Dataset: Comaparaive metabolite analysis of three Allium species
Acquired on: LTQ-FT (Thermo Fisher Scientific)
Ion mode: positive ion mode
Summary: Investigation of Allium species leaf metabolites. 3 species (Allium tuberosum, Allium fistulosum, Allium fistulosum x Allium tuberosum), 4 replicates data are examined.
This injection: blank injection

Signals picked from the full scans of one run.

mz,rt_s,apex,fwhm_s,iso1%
142.097,1387,4.1e4,7,-
810.847,1387,6.9e3,22,-
306.994,1389,9.1e3,40,-
143.118,1390,8.1e3,13,-
419.190,1392,1.4e4,15,-
578.310,1392,1.4e4,18,-
359.744,1394,1.7e4,42,-
358.061,1394,1.3e4,53,-
610.302,1394,1.2e4,67,-
359.058,1394,8.0e3,15,-
540.611,1398,3.2e4,40,-
282.101,1398,2.6e4,22,-
539.622,1398,1.9e4,57,-
198.185,1398,1.6e4,49,-
1103.700,1398,1.6e4,43,-
428.041,1402,2.9e4,81,-
556.172,1402,1.4e4,40,-
613.597,1403,2.8e4,36,-
359.748,1403,1.5e4,11,-
1147.753,1403,1.1e4,7,-
427.047,1403,8.6e3,27,-
142.097,1405,4.9e4,28,-
810.344,1407,1.0e4,34,-
236.114,1407,7.8e3,35,-
818.411,1409,2.2e4,20,-
406.923,1409,1.6e4,86,-
427.029,1409,1.0e4,14,-
559.254,1409,8.7e3,11,-
142.098,1411,3.6e4,11,-
380.036,1411,1.1e4,27,-
198.185,1413,1.6e4,9,-
307.002,1413,1.3e4,16,-
461.033,1414,1.2e4,23,-
463.130,1416,2.2e4,126,-
419.190,1416,1.5e4,14,-
811.939,1416,7.1e3,20,-
267.236,1418,1.0e4,27,-
142.097,1420,3.7e4,11,-
359.750,1421,1.7e4,27,-
306.992,1423,1.1e4,29,-
609.308,1423,6.9e3,12,-
540.946,1425,2.6e4,27,-
222.016,1425,1.4e4,23,-
1147.755,1427,1.0e4,14,-
470.356,1429,2.0e4,15,-
810.949,1429,1.8e4,69,-
382.029,1429,1.7e4,36,-
630.190,1429,1.2e4,18,-
316.093,1429,1.0e4,16,-
294.264,1430,1.4e4,62,-
1123.672,1430,1.3e4,32,-
610.303,1430,1.2e4,42,-
236.164,1432,1.8e4,25,-
377.041,1434,4.4e4,185,25
359.752,1434,1.7e4,24,-
264.090,1434,1.2e4,13,-
612.166,1434,9.7e3,38,-
359.058,1436,1.2e4,35,-
379.027,1436,7.3e3,15,-
428.045,1436,6.7e3,15,-
142.097,1438,4.9e4,42,-
249.206,1438,3.4e4,60,-
539.621,1438,2.3e4,44,-
1495.668,1438,1.5e4,26,-
179.874,1438,1.4e4,15,-
223.015,1440,2.7e4,116,-
419.190,1440,1.6e4,31,-
223.545,1440,1.3e4,19,-
215.849,1441,1.5e4,13,-
306.994,1441,1.1e4,62,-
142.098,1443,1.4e4,20,-
818.409,1443,1.3e4,22,-
519.138,1443,1.1e4,15,-
810.846,1443,9.6e3,15,-
388.011,1445,1.8e4,59,-
386.005,1445,1.2e4,104,-
182.985,1447,1.7e4,35,-
378.029,1447,1.3e4,129,-
357.066,1447,7.6e3,9,-
810.344,1449,1.1e4,20,-
235.178,1451,3.1e4,7,-
269.812,1451,1.9e4,70,-
222.016,1451,1.4e4,17,-
358.061,1454,1.2e4,28,-
359.745,1456,2.2e4,28,-
308.000,1456,1.7e4,29,-
386.019,1458,1.8e4,129,-
236.164,1460,1.9e4,28,-
190.071,1463,2.0e4,37,-
384.019,1463,1.4e4,35,-
609.238,1463,7.8e3,28,-
427.032,1463,7.8e3,16,-
195.087,1465,2.0e4,30,-
614.265,1465,1.3e4,20,-
380.022,1465,9.7e3,97,-
1123.675,1467,1.5e4,15,-
236.114,1467,9.7e3,11,-
294.264,1469,1.2e4,26,-
558.919,1471,2.6e4,31,-
1147.755,1471,1.5e4,22,-
389.111,1471,1.1e4,13,-
386.009,1471,1.1e4,28,-
282.101,1473,4.3e4,107,-
208.082,1473,2.4e4,57,-
810.330,1473,1.0e4,13,-
613.932,1475,2.2e4,30,-
357.065,1475,8.8e3,15,-
432.020,1476,2.6e4,72,-
195.087,1476,2.1e4,13,-
818.411,1476,1.9e4,35,-
387.014,1478,3.4e4,243,-
309.997,1478,1.3e4,19,-
811.450,1478,7.9e3,17,-
236.164,1480,1.9e4,31,-
243.071,1482,1.7e4,49,-
539.611,1482,1.6e4,43,-
378.029,1482,1.0e4,36,-
810.345,1482,9.6e3,10,-
198.185,1484,1.4e4,34,-
470.356,1486,1.8e4,34,-
534.052,1486,1.7e4,58,-
359.058,1486,1.4e4,21,-
264.090,1486,1.4e4,31,-
380.036,1486,1.2e4,67,-
385.977,1486,6.3e3,17,-
429.038,1488,1.5e4,46,-
578.310,1491,2.2e4,37,-
359.748,1491,2.0e4,38,-
461.033,1491,1.4e4,11,-
378.042,1491,1.1e4,57,-
224.014,1491,1.1e4,17,-
558.585,1493,3.5e4,98,-
249.206,1493,2.8e4,14,-
1103.700,1493,2.0e4,75,-
1146.750,1493,1.4e4,34,-
406.923,1495,1.5e4,18,-
307.001,1495,1.2e4,14,-
386.005,1498,9.4e3,50,-
142.097,1504,4.0e4,11,-
613.598,1504,2.4e4,35,-
195.088,1504,2.1e4,38,-
391.284,1504,2.0e4,38,-
630.190,1504,1.8e4,18,-
382.029,1504,1.7e4,21,-
539.621,1505,1.9e4,21,-
328.915,1505,1.3e4,12,-
236.164,1507,1.8e4,12,-
333.103,1509,2.8e4,85,-
376.032,1509,1.6e4,157,-
702.212,1509,1.1e4,23,-
387.014,1511,3.1e4,46,-
358.061,1511,1.6e4,28,-
811.882,1511,9.7e3,16,-
460.033,1513,3.4e4,165,-
249.206,1513,3.2e4,19,-
431.080,1513,2.2e4,88,-
554.165,1513,7.3e3,14,-
223.064,1514,2.2e4,28,-
386.008,1514,7.2e3,39,-
379.038,1518,5.1e4,87,-
222.016,1518,1.6e4,41,-
427.047,1518,8.2e3,18,-
818.411,1519,2.0e4,30,-
359.742,1519,1.9e4,18,-
269.809,1519,1.7e4,67,-
317.090,1519,1.0e4,12,-
419.190,1521,2.1e4,21,-
461.033,1521,1.4e4,30,-
612.288,1521,1.2e4,39,-
223.064,1523,2.6e4,18,-
811.450,1523,1.0e4,21,-
810.345,1523,9.4e3,41,-
302.020,1525,4.3e4,19,-
282.101,1528,4.9e4,28,-
389.111,1528,2.3e4,35,-
539.625,1528,1.8e4,21,-
429.038,1528,1.3e4,25,-
559.253,1528,1.3e4,12,-
613.164,1528,9.5e3,7,-
359.749,1530,2.0e4,48,-
243.071,1530,1.9e4,44,-
419.441,1530,1.4e4,12,-
198.185,1530,1.2e4,28,-
610.303,1530,1.2e4,83,-
386.023,1530,7.9e3,10,-
294.264,1532,1.1e4,44,-
406.923,1534,1.3e4,14,-
142.097,1535,4.4e4,30,-
249.206,1535,2.7e4,16,-
539.612,1535,2.2e4,44,-
382.028,1537,2.0e4,20,-
377.041,1539,4.9e4,46,-
195.088,1543,2.5e4,29,-
242.077,1543,1.2e4,21,-
227.983,1544,2.2e4,20,-
223.064,1546,2.6e4,16,-
630.190,1546,1.6e4,32,-
377.041,1548,4.7e4,21,-
249.206,1548,3.0e4,18,-
239.212,1548,9.6e3,9,-
